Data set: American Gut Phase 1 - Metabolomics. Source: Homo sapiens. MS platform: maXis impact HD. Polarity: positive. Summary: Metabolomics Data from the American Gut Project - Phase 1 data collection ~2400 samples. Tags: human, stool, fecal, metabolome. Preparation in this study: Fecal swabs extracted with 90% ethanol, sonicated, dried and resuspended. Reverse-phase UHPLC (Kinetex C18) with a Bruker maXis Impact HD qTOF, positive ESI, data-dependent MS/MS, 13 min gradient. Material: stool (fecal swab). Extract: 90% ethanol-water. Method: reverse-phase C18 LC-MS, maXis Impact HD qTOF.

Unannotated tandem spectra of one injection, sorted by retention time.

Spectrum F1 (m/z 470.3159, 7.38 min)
(283.2638, 999) / (284.2688, 186) / (133.0879, 125) / (470.3230, 107) / (450.3663, 78) / (97.1056, 72) / (210.1156, 68) / (87.0420, 64) / (467.2892, 61) / (177.1005, 59)

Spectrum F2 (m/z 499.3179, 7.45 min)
(499.3248, 999) / (307.2648, 107) / (221.1450, 98) / (497.3457, 98) / (163.1472, 95) / (136.1185, 93) / (177.1130, 88) / (309.2799, 88) / (161.1286, 79) / (308.9519, 77)

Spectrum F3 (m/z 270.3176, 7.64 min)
(270.3148, 999) / (158.1523, 58) / (147.1172, 56) / (85.1026, 49) / (247.8864, 39)

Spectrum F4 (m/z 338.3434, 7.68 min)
(280.2675, 999) / (298.2787, 983) / (321.3135, 890) / (263.2332, 749) / (282.2831, 671) / (153.1569, 546) / (95.0895, 453) / (151.1484, 437) / (212.1947, 437) / (221.2246, 422)

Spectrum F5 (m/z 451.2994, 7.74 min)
(451.3009, 999) / (183.1749, 264) / (98.9861, 186) / (449.3337, 170) / (255.2308, 159) / (165.1610, 124) / (283.2611, 124) / (269.2269, 118) / (100.0812, 92) / (423.3195, 89)

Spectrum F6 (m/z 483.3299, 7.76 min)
(483.3287, 999) / (481.3538, 808) / (387.0180, 94) / (481.2536, 56) / (481.4106, 48) / (203.1252, 44) / (309.2785, 41) / (227.2065, 40) / (109.0659, 39) / (322.6991, 37)

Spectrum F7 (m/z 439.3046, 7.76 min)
(439.3000, 999) / (437.3220, 424) / (98.9849, 149) / (437.1927, 115) / (437.2304, 101) / (279.1321, 53) / (319.2999, 53) / (358.7077, 53) / (391.3176, 45) / (87.0417, 43)

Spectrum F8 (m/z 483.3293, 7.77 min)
(481.3506, 999) / (483.3313, 804) / (313.2727, 72) / (199.1781, 52) / (271.0894, 43) / (299.8958, 43) / (87.0437, 42) / (227.2008, 41) / (481.5491, 37) / (271.1877, 35)

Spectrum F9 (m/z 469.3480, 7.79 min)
(469.3473, 999) / (467.5433, 145) / (188.0740, 129) / (187.0376, 124) / (205.0943, 97) / (466.5305, 77) / (159.0932, 54) / (107.0868, 37) / (179.1730, 37) / (187.0640, 36)

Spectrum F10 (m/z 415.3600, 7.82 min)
(151.0751, 999) / (191.1099, 200) / (152.0773, 187) / (413.2870, 134) / (413.3345, 123) / (205.1238, 107) / (165.0882, 88) / (309.2768, 80) / (81.0705, 67) / (98.9843, 50)

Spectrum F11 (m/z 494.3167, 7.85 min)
(311.2928, 999) / (494.3159, 513) / (297.2772, 469) / (312.2988, 270) / (171.1371, 235) / (199.1674, 207) / (298.2831, 203) / (177.1123, 198) / (133.0853, 146) / (89.0599, 135)

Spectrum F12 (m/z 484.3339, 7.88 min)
(311.2922, 999) / (312.3002, 295) / (89.0588, 138) / (313.2708, 81) / (481.2572, 81) / (123.1178, 78) / (188.0997, 75) / (97.0986, 67) / (313.3061, 63) / (267.2755, 62)

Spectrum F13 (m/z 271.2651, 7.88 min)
(271.2668, 999) / (85.0989, 940) / (212.0127, 902) / (208.2116, 862) / (217.1942, 568) / (111.0785, 549) / (182.8928, 490) / (249.8844, 372) / (254.2489, 314)

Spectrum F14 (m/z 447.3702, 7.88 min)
(297.2778, 999) / (445.2350, 202) / (183.1696, 125) / (298.2859, 121) / (89.0560, 97) / (189.1392, 95) / (171.1412, 81) / (299.2748, 79) / (431.2447, 79) / (311.3000, 77)

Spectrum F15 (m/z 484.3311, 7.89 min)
(311.2957, 999) / (312.2972, 211) / (89.0601, 91) / (267.2695, 68) / (177.1147, 62) / (232.1281, 48) / (188.1051, 44) / (481.2669, 40) / (109.1017, 40) / (210.1144, 37)

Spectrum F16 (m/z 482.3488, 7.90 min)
(311.2950, 999) / (312.2985, 222) / (89.0616, 78) / (177.1137, 76) / (133.0848, 63) / (480.2984, 57) / (123.1158, 39) / (267.2740, 32) / (377.2109, 31) / (188.1082, 31)

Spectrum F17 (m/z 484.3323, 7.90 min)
(311.2947, 999) / (312.2979, 250) / (267.2701, 84) / (89.0594, 70) / (166.0918, 49) / (109.1003, 48) / (133.0868, 43) / (232.1309, 42) / (95.0853, 41) / (177.1167, 41)

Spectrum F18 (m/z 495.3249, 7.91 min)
(495.3236, 999) / (311.2953, 616) / (312.2967, 173) / (133.0859, 166) / (89.0583, 102) / (221.1379, 75) / (177.1133, 65) / (87.0450, 24) / (309.1918, 23) / (81.0687, 21)

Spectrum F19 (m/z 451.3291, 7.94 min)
(311.2951, 999) / (133.0852, 263) / (89.0609, 240) / (312.2992, 174) / (267.2685, 83) / (177.1123, 54) / (183.1744, 39) / (137.1327, 36) / (312.2674, 36) / (87.0429, 34)

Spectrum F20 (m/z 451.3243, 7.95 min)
(311.2946, 999) / (133.0800, 245) / (312.2985, 237) / (95.0872, 131) / (183.1754, 106) / (402.3385, 106) / (131.0686, 99) / (177.1078, 97) / (89.0580, 95) / (157.1246, 85)

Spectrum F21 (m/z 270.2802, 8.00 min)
(270.2816, 999) / (83.0894, 96) / (112.0754, 59)

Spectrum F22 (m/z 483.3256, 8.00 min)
(483.3317, 999) / (481.3509, 220) / (119.0876, 113) / (480.3450, 78) / (283.2681, 73) / (233.1720, 69) / (283.1978, 67) / (325.2908, 67) / (351.2055, 67) / (423.1585, 64)

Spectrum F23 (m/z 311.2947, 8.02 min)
(311.2951, 999) / (83.0860, 5)

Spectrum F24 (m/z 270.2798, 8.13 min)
(270.2770, 999) / (103.0747, 55) / (99.1164, 53) / (252.2770, 47) / (159.1143, 41)

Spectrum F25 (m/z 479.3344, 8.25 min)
(479.3350, 999) / (311.2911, 157) / (199.1712, 71) / (282.3142, 56) / (374.0607, 56) / (128.0188, 54) / (199.1383, 54) / (227.2079, 54) / (98.9853, 53) / (363.0422, 53)

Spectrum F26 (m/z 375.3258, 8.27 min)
(375.3226, 999) / (123.0433, 878) / (124.0475, 205) / (320.2693, 195) / (191.1096, 112) / (326.0509, 112) / (83.0876, 102) / (109.0682, 102) / (287.0014, 93) / (310.3452, 93)

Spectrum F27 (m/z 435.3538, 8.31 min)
(98.9839, 999) / (116.9948, 66) / (267.1727, 54) / (89.0586, 53) / (433.2927, 38) / (217.1913, 32) / (179.9988, 30) / (247.0153, 29) / (262.0992, 29) / (268.0966, 27)

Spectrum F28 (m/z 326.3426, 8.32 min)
(326.3446, 999) / (88.0777, 75) / (267.2769, 47) / (324.3202, 47) / (211.8889, 42) / (324.2953, 42) / (133.0865, 40) / (168.0832, 33) / (265.1813, 33) / (292.2974, 28)

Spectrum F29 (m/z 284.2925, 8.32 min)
(284.2953, 999) / (83.0901, 129) / (225.1768, 101) / (256.8828, 79) / (227.0684, 73) / (221.1805, 67) / (259.8877, 62) / (206.8758, 56) / (186.1857, 48) / (265.2495, 45)

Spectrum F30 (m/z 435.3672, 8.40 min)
(98.9841, 999) / (116.9952, 165) / (267.1732, 117) / (85.0999, 44) / (317.0938, 40) / (433.3692, 38) / (228.9978, 37) / (177.1401, 34) / (189.1263, 34) / (197.0094, 32)

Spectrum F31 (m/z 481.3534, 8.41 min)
(481.3492, 999) / (204.1008, 96) / (87.0429, 94) / (190.9001, 72) / (293.1929, 60) / (311.3073, 60) / (93.0714, 58) / (163.1488, 58) / (312.3040, 58) / (227.2082, 55)

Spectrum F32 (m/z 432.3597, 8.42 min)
(191.1089, 999) / (432.3584, 848) / (98.9848, 751) / (164.0822, 227) / (151.0743, 205) / (189.0901, 182) / (414.3548, 171) / (152.0799, 71) / (217.1264, 69) / (136.0848, 68)

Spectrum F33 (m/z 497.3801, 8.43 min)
(497.3790, 999) / (495.5692, 598) / (494.5699, 475) / (495.3629, 270) / (339.3171, 109) / (407.9572, 93) / (109.1008, 90) / (173.1350, 79) / (321.3106, 79) / (495.6841, 79)

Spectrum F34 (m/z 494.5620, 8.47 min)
(494.5667, 999) / (133.0898, 123) / (205.0190, 94) / (208.2132, 88) / (300.0907, 88) / (255.2282, 86) / (263.1998, 86) / (97.0980, 83) / (134.0871, 83) / (156.9990, 83)

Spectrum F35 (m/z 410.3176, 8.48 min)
(410.3166, 999) / (151.0744, 652) / (190.0977, 270) / (189.0904, 199) / (152.0835, 165) / (192.1116, 157) / (98.9899, 122) / (203.1109, 122) / (129.0886, 117) / (408.3478, 117)

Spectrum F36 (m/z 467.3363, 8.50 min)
(467.3361, 999) / (227.2054, 123) / (128.0320, 84) / (433.3839, 80) / (208.0605, 62) / (222.0870, 62) / (465.3583, 62) / (126.0223, 60) / (227.1657, 59) / (167.0554, 55)

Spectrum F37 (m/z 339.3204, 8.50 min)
(97.1037, 999) / (321.3206, 836) / (254.2440, 795) / (111.1155, 754) / (109.1069, 673) / (186.1363, 632) / (337.6593, 611) / (113.1302, 591) / (226.2152, 571) / (139.1455, 551)

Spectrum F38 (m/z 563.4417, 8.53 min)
(311.2943, 999) / (312.3012, 313) / (561.4903, 179) / (117.0945, 145) / (560.4900, 122) / (282.2825, 113) / (103.0738, 112) / (283.2628, 110) / (233.1761, 101) / (263.2317, 99)

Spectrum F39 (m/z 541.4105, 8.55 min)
(541.4082, 999) / (283.2618, 103) / (539.3928, 66) / (142.0207, 62) / (199.1317, 57) / (117.0925, 54) / (161.1433, 32) / (311.2997, 28) / (539.5333, 27) / (299.3061, 26)

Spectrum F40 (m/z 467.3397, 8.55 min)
(467.3336, 999) / (173.1364, 138) / (245.1932, 83) / (214.1824, 71) / (323.2664, 71) / (222.0722, 67) / (410.3653, 67) / (313.2831, 64) / (373.0982, 64) / (195.1185, 62)

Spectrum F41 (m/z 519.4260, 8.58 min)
(311.2965, 999) / (312.3014, 352) / (313.3047, 86) / (517.3505, 63) / (157.1282, 56) / (186.1247, 44) / (516.3468, 44) / (285.1557, 43) / (108.0824, 42) / (179.1434, 42)

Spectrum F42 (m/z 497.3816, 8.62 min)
(497.3809, 999) / (494.5656, 162) / (160.0775, 151) / (495.5702, 54) / (98.9843, 38) / (228.2336, 34) / (87.0426, 28) / (482.4551, 28) / (495.3946, 23) / (457.3416, 20)

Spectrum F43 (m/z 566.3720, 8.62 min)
(566.3733, 999) / (227.2004, 548) / (311.2966, 307) / (282.2817, 154) / (228.2058, 85) / (310.3087, 79) / (564.3817, 57) / (255.2327, 52) / (256.2315, 52) / (283.2675, 50)

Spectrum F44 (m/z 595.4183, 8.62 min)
(595.4186, 999) / (339.3268, 639) / (577.4624, 107) / (340.3288, 99) / (311.2922, 80) / (117.0885, 78) / (87.0421, 73) / (310.3142, 65) / (593.6005, 61) / (227.2026, 37)

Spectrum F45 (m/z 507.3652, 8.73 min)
(507.3650, 999) / (227.2050, 131) / (504.2884, 65) / (505.2823, 63) / (117.0966, 62) / (312.3011, 54) / (200.0735, 50) / (505.3473, 49) / (181.1816, 47) / (226.1868, 46)

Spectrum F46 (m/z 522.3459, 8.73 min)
(522.3458, 999) / (403.2832, 127) / (419.1140, 121) / (227.1962, 116) / (520.4048, 113) / (373.9010, 96) / (475.2828, 88) / (397.2337, 85) / (200.1168, 83) / (520.5826, 77)

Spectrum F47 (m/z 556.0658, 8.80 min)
(553.4066, 999) / (554.4131, 449) / (175.1297, 80) / (227.2012, 72) / (117.0888, 65) / (186.1230, 65) / (228.2044, 46) / (291.2162, 46) / (554.3527, 39) / (442.7565, 37)

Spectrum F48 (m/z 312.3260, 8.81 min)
(312.3305, 999) / (310.3101, 201) / (271.2904, 87) / (272.1117, 81) / (240.2346, 76) / (294.3181, 73) / (293.2864, 65) / (236.1369, 62) / (228.2325, 57) / (266.2829, 49)

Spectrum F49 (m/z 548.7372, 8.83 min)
(117.0906, 999) / (175.1330, 546) / (233.1753, 282) / (108.0838, 198) / (146.1141, 193) / (311.2909, 146) / (298.3547, 127) / (533.4641, 124) / (545.3958, 118) / (349.2518, 91)

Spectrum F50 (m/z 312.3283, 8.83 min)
(312.3266, 999) / (170.1570, 98) / (272.8757, 92) / (95.0156, 87) / (223.1625, 87) / (83.0821, 84) / (111.1173, 81) / (310.3175, 81) / (106.0746, 72) / (229.1839, 69)

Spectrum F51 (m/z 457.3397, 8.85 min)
(457.3462, 999) / (455.3346, 151) / (227.1968, 137) / (249.0964, 104) / (100.9857, 101) / (325.2653, 80) / (415.7855, 80) / (379.3899, 77) / (307.2315, 54)

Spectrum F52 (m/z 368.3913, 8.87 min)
(368.3881, 999) / (256.2668, 115) / (349.3169, 91) / (172.1691, 84) / (355.0640, 74) / (185.1724, 70) / (200.1841, 62) / (366.3882, 58) / (201.2068, 51) / (282.3188, 49)

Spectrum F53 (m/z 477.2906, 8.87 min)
(98.9844, 999) / (435.3583, 174) / (116.9962, 160) / (267.1740, 135) / (253.0413, 58) / (285.1787, 40) / (365.1671, 40) / (436.3674, 38) / (268.1729, 37) / (392.0913, 30)

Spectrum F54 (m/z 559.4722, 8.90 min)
(559.4775, 999) / (117.0906, 267) / (175.1317, 209) / (97.1021, 147) / (157.1056, 124) / (557.3773, 118) / (95.0845, 108) / (87.0409, 102) / (185.1370, 102) / (81.0298, 93)

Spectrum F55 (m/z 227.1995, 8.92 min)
(227.1993, 999) / (111.1233, 97)

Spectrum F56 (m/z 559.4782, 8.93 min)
(559.4755, 999) / (87.0474, 137) / (227.2074, 134) / (557.4552, 119) / (183.0657, 106) / (145.0991, 103) / (117.0930, 97) / (168.0876, 82) / (124.0883, 79) / (539.4387, 77)

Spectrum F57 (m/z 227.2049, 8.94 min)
(227.2032, 999) / (83.0868, 121) / (111.1172, 53) / (184.2079, 53) / (198.1903, 53)

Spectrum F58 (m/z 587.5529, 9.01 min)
(587.5466, 999) / (227.2017, 163) / (585.4658, 147) / (558.0103, 128) / (334.2416, 100) / (176.1386, 97) / (81.0714, 85) / (252.2670, 82) / (586.0394, 80) / (87.0428, 76)

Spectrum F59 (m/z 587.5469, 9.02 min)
(587.5437, 999) / (585.4686, 277) / (255.2330, 212) / (87.0452, 210) / (352.2508, 154) / (124.0090, 126) / (115.0805, 112) / (186.1266, 112) / (525.3881, 98) / (166.1291, 95)

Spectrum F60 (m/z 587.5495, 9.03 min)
(587.5537, 999) / (255.2270, 145) / (97.1030, 141) / (99.0798, 112) / (585.4751, 108) / (115.0764, 100) / (227.2026, 98) / (117.0909, 96) / (101.0570, 94) / (521.4382, 75)

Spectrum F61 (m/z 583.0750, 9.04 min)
(580.8912, 999) / (580.3917, 925) / (227.2034, 355) / (581.3915, 290) / (256.2380, 212) / (81.0316, 177) / (579.5461, 169) / (175.1337, 160) / (283.2708, 151) / (117.0889, 145)

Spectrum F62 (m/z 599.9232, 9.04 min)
(227.2014, 999) / (87.0434, 481) / (200.1221, 466) / (229.1370, 407) / (255.2314, 392) / (597.5129, 392) / (599.9247, 385) / (198.1491, 326) / (109.0991, 311) / (161.1419, 303)

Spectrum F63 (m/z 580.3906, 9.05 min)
(580.3882, 999) / (227.1999, 400) / (255.2366, 310) / (186.1250, 155) / (559.4868, 101) / (117.0893, 87) / (81.0307, 82) / (279.2291, 82) / (563.5613, 79) / (215.1432, 78)

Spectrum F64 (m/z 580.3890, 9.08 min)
(580.3900, 999) / (255.2324, 142) / (117.0924, 111) / (186.1256, 111) / (578.4256, 107) / (227.2031, 104) / (554.3900, 84) / (352.2548, 83) / (200.1260, 66) / (561.4856, 61)

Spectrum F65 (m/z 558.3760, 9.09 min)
(558.3769, 999) / (227.1997, 179) / (124.0873, 112) / (255.2338, 98) / (137.0986, 66) / (275.2029, 63) / (125.0935, 62) / (515.3312, 62) / (555.8953, 62) / (118.0922, 61)

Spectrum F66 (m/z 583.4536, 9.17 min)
(581.4373, 999) / (583.4557, 727) / (580.3929, 68) / (560.7737, 24) / (558.0147, 23) / (449.2976, 23) / (455.9725, 22) / (244.1689, 21) / (81.0345, 21)

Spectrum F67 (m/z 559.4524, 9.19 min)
(227.2008, 999) / (228.2035, 126) / (124.0868, 83) / (367.3573, 36) / (255.2332, 32) / (557.3773, 31) / (557.4196, 29) / (229.2100, 25)

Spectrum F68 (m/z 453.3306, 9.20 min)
(453.3282, 999) / (187.0359, 677) / (188.0412, 162) / (98.9848, 134) / (369.2785, 127) / (257.2406, 101) / (169.1931, 84) / (177.1276, 84) / (185.1422, 84) / (398.3025, 76)

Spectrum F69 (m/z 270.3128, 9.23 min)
(270.3167, 999) / (85.1020, 45) / (111.1186, 44) / (95.0856, 32)

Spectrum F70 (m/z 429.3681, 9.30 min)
(165.0924, 999) / (429.3712, 904) / (427.3035, 215) / (191.1072, 197) / (427.3604, 184) / (167.0701, 169) / (177.0881, 158) / (149.0952, 154) / (163.1143, 134) / (427.2307, 97)

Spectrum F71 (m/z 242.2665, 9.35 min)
(85.0991, 999) / (129.0693, 181)

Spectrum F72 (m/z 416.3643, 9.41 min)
(416.3649, 999) / (151.0753, 836) / (150.0693, 197) / (191.1066, 136) / (177.0911, 96) / (135.0810, 87) / (152.0820, 85) / (164.0845, 82) / (219.1399, 82) / (205.1235, 72)

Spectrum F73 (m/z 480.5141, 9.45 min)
(480.5182, 999) / (98.9842, 134) / (435.3676, 55) / (277.8803, 41) / (203.1257, 39) / (285.9475, 39) / (274.7094, 37) / (249.1594, 35) / (219.1419, 34) / (374.3978, 34)

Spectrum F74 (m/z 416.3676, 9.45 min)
(416.3647, 999) / (151.0758, 854) / (414.2987, 354) / (205.1228, 203) / (191.1057, 181) / (173.0933, 146) / (177.0909, 135) / (119.0830, 108) / (151.0335, 103) / (173.1305, 100)

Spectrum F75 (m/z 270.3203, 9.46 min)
(270.3167, 999) / (85.0988, 84) / (268.2280, 38) / (253.2423, 36) / (99.1103, 29) / (177.9731, 28) / (194.1980, 28) / (227.2547, 28) / (165.1321, 25) / (251.1375, 24)

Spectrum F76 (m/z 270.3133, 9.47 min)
(270.3151, 999) / (225.2213, 60) / (109.0995, 42) / (235.9730, 39) / (113.0969, 36) / (242.1079, 36) / (196.1642, 35) / (227.0469, 33)

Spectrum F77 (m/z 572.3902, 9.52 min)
(572.3911, 999) / (227.2004, 233) / (570.5344, 214) / (570.4218, 209) / (569.3295, 112) / (569.4094, 109) / (268.2648, 92) / (552.5408, 92) / (570.4690, 78) / (255.2336, 76)

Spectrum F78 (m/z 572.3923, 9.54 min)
(572.3913, 999) / (570.5445, 586) / (552.5382, 274) / (284.2999, 244) / (553.5275, 184) / (570.4207, 165) / (534.5204, 123) / (227.1963, 106) / (312.2491, 101) / (255.2277, 98)

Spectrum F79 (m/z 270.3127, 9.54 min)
(153.0899, 999) / (172.1326, 656)

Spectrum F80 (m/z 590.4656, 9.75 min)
(590.4717, 999) / (587.5402, 196) / (348.2561, 117) / (588.4146, 117) / (587.4083, 115) / (588.3669, 111) / (588.5612, 105) / (124.0049, 97) / (327.3429, 73) / (587.0184, 71)

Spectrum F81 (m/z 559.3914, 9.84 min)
(279.2294, 999) / (557.3759, 548) / (515.3187, 536) / (95.0866, 438) / (345.3300, 414) / (556.3779, 402) / (88.0455, 377) / (80.9481, 365) / (117.0924, 353) / (183.0662, 353)

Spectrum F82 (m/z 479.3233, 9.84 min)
(479.3259, 999) / (98.9843, 590) / (311.1366, 187) / (476.2949, 108) / (116.9996, 87) / (109.1018, 82) / (188.0884, 82) / (192.9635, 82) / (161.1362, 74) / (241.2694, 74)

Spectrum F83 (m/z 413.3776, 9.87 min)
(413.3736, 999) / (97.0640, 80) / (109.0642, 78) / (355.3314, 76) / (371.3654, 70) / (115.0545, 66) / (411.1940, 64) / (217.1985, 61) / (249.2271, 56) / (273.2267, 56)

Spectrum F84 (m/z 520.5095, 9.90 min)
(264.2688, 999) / (520.5022, 585) / (265.2705, 244) / (517.3553, 223) / (98.9831, 183) / (84.0428, 139) / (518.3729, 111) / (282.2836, 107) / (252.2706, 103) / (479.3216, 88)

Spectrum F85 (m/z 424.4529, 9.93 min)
(424.4554, 999) / (337.8489, 94) / (144.1430, 83) / (363.1896, 80) / (364.8935, 67) / (121.1046, 60) / (239.1457, 58) / (405.3255, 56) / (156.1387, 54) / (377.3189, 54)

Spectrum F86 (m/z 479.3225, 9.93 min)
(479.3241, 999) / (98.9830, 325) / (267.1756, 257) / (436.3687, 183) / (477.2852, 91) / (477.4017, 91) / (308.2621, 83) / (311.1167, 77) / (338.1514, 74) / (431.9164, 74)

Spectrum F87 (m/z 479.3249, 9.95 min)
(479.3205, 999) / (98.9817, 245) / (124.9374, 91) / (312.1337, 91) / (436.3651, 91) / (271.0664, 80) / (116.9984, 68) / (255.2923, 58) / (295.1142, 54) / (464.5164, 52)

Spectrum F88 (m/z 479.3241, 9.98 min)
(479.3230, 999) / (98.9849, 665) / (124.9351, 127) / (267.1654, 122) / (311.1403, 117) / (436.3632, 102) / (435.3574, 80) / (465.3418, 77) / (117.9584, 65) / (123.0394, 65)

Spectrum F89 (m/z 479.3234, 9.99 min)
(479.3267, 999) / (98.9833, 453) / (311.1323, 120) / (124.9363, 116) / (242.2838, 107) / (392.9867, 84) / (116.9952, 76) / (177.1106, 70) / (314.9714, 65) / (167.0778, 48)

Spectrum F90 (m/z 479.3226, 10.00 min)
(479.3255, 999) / (98.9845, 515) / (267.1770, 132) / (311.1334, 130) / (133.0849, 54) / (158.9652, 51) / (477.4183, 46) / (100.9822, 45) / (192.0999, 45) / (239.1621, 42)

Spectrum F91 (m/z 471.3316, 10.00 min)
(471.3263, 999) / (423.3477, 75) / (468.3730, 69) / (123.0377, 60) / (468.2887, 51) / (379.8072, 47) / (125.0741, 43) / (449.0743, 43) / (235.0364, 41) / (217.8009, 36)

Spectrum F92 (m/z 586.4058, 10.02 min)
(586.4071, 999) / (584.5598, 399) / (583.3831, 281) / (566.5460, 226) / (582.8652, 132) / (584.4868, 132) / (584.4327, 129) / (248.8609, 120) / (540.2609, 120) / (524.2545, 117)

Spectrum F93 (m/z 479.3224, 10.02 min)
(479.3248, 999) / (98.9856, 233) / (116.9972, 118) / (190.9029, 55) / (435.3558, 51) / (319.9942, 45) / (477.4019, 45) / (124.9368, 42) / (436.4060, 42) / (459.3922, 42)

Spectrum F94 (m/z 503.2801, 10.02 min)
(503.2854, 999) / (501.3508, 284) / (457.2775, 191) / (184.8955, 141) / (139.1506, 85) / (488.2891, 78) / (241.0975, 65) / (371.2252, 54) / (399.2370, 54) / (458.2864, 48)

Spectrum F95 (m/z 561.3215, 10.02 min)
(561.3217, 999) / (559.3797, 789) / (515.3251, 106) / (559.3069, 65) / (558.4562, 63) / (495.2843, 62) / (559.5027, 58) / (310.3162, 51) / (282.2822, 46) / (402.2707, 46)

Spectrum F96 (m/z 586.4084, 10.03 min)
(586.4104, 999) / (584.4594, 289) / (145.0926, 153) / (257.1897, 132) / (582.8729, 125) / (229.1606, 118) / (584.5699, 114) / (251.2386, 100) / (369.2701, 100) / (519.2328, 100)

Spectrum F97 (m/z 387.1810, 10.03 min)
(385.2523, 999) / (385.2972, 500) / (341.1905, 304) / (133.0958, 286) / (371.2243, 250) / (227.1786, 189) / (89.0554, 183) / (369.2165, 183) / (122.9442, 171) / (215.1926, 171)

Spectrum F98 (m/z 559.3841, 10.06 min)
(559.3820, 999) / (87.0427, 169) / (515.3257, 108) / (124.0882, 91) / (227.2155, 76) / (545.7514, 64) / (557.3685, 64) / (237.1057, 58) / (475.5458, 58) / (176.1315, 53)

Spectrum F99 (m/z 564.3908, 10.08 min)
(561.3221, 999) / (562.3342, 494) / (564.3934, 169) / (479.3323, 107) / (515.3253, 93) / (562.5266, 82) / (281.2976, 71) / (548.5479, 64) / (562.2429, 58) / (469.3095, 55)

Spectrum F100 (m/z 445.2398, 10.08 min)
(445.2406, 999) / (443.3044, 180) / (399.2314, 89) / (245.1984, 51) / (354.2299, 49) / (405.9848, 43) / (165.0888, 40) / (107.9659, 38) / (175.9552, 38) / (440.8104, 36)

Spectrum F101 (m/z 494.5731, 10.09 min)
(283.2621, 999) / (457.3382, 796) / (157.1196, 703) / (137.1358, 574) / (316.7827, 574) / (453.3159, 574) / (232.1342, 555) / (83.0067, 537) / (98.9821, 518) / (158.9653, 500)

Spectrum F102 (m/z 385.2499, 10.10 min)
(383.2780, 999) / (80.9472, 620) / (175.1474, 352) / (102.1288, 324) / (286.2376, 296) / (161.1141, 241) / (338.3372, 231) / (383.0104, 222) / (342.2055, 213) / (204.0878, 204)

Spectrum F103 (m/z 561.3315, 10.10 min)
(559.3813, 999) / (561.3284, 775) / (559.5194, 216) / (559.4453, 81) / (457.2796, 65) / (479.3133, 49) / (558.4598, 49) / (395.2090, 46) / (515.3075, 45) / (558.5223, 45)

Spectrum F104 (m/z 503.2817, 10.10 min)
(503.2816, 999) / (236.1274, 75) / (501.3847, 75) / (397.7893, 54) / (500.3726, 53) / (457.2714, 50) / (190.1691, 45) / (488.5587, 42) / (177.1049, 38) / (411.2703, 38)

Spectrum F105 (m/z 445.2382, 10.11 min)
(445.2412, 999) / (443.3386, 168) / (348.1678, 48) / (419.2347, 47) / (341.1965, 42) / (377.1618, 42) / (443.2940, 41) / (335.2075, 40) / (442.3611, 38) / (425.1054, 34)

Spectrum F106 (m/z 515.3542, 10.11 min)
(515.3500, 999) / (513.5136, 76) / (512.3900, 74) / (254.1438, 67) / (98.9824, 56) / (513.0231, 56) / (512.5023, 54) / (367.3397, 52) / (130.0852, 49) / (513.3674, 47)

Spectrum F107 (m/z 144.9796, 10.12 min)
(121.9659, 999) / (144.9826, 354) / (131.9617, 115) / (123.9667, 26)

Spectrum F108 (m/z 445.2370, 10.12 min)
(443.3115, 999) / (443.4229, 452) / (222.9722, 440) / (442.4446, 321) / (90.9796, 309) / (442.3836, 309) / (401.2296, 262) / (187.0340, 250) / (293.0985, 238) / (308.3077, 214)

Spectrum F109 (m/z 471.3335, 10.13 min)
(471.3321, 999) / (427.2912, 83) / (399.2478, 80) / (469.3323, 74) / (468.5490, 72) / (451.3266, 58) / (429.8532, 51) / (115.9646, 44) / (430.4259, 42) / (210.9797, 38)

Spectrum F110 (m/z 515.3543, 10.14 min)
(515.3521, 999) / (382.1626, 77) / (306.1582, 61) / (512.5037, 57) / (513.5322, 52) / (299.0591, 50) / (97.0423, 46) / (123.1132, 44) / (455.3406, 42) / (513.4388, 42)

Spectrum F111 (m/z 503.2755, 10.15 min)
(457.2792, 999) / (501.3352, 854) / (501.3748, 854) / (500.3724, 290) / (455.9958, 282) / (151.1519, 273) / (501.2928, 273) / (501.5715, 273) / (357.1869, 256) / (458.2923, 248)

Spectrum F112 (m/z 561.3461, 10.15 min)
(559.3790, 999) / (559.5189, 201) / (515.3187, 141) / (516.3243, 60) / (180.1140, 59) / (163.1539, 47) / (130.1518, 42) / (282.2809, 40) / (81.0705, 39) / (400.2442, 39)

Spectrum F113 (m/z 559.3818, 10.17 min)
(559.3810, 999) / (557.3727, 174) / (145.0988, 68) / (236.9795, 68) / (469.3088, 66) / (540.3328, 66) / (556.3780, 66) / (131.0730, 64) / (515.2928, 64) / (516.3380, 62)

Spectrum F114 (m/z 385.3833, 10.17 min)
(383.2816, 999) / (383.1985, 333) / (341.1940, 309) / (385.3864, 270) / (81.0694, 230) / (136.1189, 214) / (283.0125, 214) / (283.1523, 206) / (189.1608, 190) / (201.0480, 190)

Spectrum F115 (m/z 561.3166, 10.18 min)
(561.3220, 999) / (559.3787, 936) / (559.5242, 287) / (515.3281, 114) / (310.3134, 77) / (149.1319, 72) / (559.1312, 69) / (282.2755, 66) / (355.2463, 61) / (516.3325, 61)

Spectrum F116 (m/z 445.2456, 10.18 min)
(445.2424, 999) / (443.2966, 251) / (399.2387, 214) / (443.3337, 166) / (400.2144, 89) / (341.1945, 84) / (113.1372, 66) / (139.0513, 53) / (361.0268, 43) / (226.1853, 41)

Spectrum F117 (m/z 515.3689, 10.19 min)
(124.1157, 999) / (513.3398, 733) / (513.5049, 655) / (512.4636, 546) / (513.2504, 546) / (283.2644, 515) / (176.9610, 468) / (512.8546, 437) / (240.2453, 421) / (512.4969, 421)

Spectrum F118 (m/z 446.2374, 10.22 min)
(399.2401, 999) / (443.3333, 689) / (429.3386, 276) / (443.2954, 258) / (405.0567, 241) / (257.1109, 232) / (401.2306, 215) / (172.0438, 138)
